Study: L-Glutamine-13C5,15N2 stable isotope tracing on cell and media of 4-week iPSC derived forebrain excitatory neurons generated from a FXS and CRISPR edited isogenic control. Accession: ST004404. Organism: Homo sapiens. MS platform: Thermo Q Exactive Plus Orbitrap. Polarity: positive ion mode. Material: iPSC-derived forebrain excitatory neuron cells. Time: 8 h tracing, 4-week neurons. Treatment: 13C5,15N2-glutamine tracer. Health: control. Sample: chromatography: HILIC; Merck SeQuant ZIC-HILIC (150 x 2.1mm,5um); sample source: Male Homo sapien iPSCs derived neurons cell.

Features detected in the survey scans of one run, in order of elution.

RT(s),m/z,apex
202,456.126,9.3e4
202,197.129,9.0e4
202,191.093,8.2e4
202,165.077,6.8e4
202,187.144,6.4e4
203,126.066,8.1e5
203,95.061,7.2e5
203,113.071,5.7e5
203,246.170,5.4e5
203,143.082,4.5e5
203,130.086,3.6e5
203,148.097,3.5e5
203,151.098,1.4e5
203,259.108,8.8e4
203,162.113,6.7e4
203,445.120,6.0e4
203,196.097,4.7e4
203,81.070,4.6e4
205,173.038,1.0e5
205,108.056,8.5e4
205,204.123,7.9e4
205,212.033,7.8e4
205,159.077,6.8e4
205,136.112,6.2e4
206,187.108,1.1e5
206,174.149,8.6e4
206,266.080,7.7e4
206,405.199,7.3e4
206,112.040,6.2e4
206,168.946,5.3e4
206,91.095,5.3e4
206,78.956,4.8e4
206,200.128,4.1e4
208,224.038,2.8e5
208,197.103,1.4e5
208,99.067,6.0e4
208,245.101,4.3e4
208,117.091,4.1e4
209,232.118,1.5e5
211,268.118,2.7e5
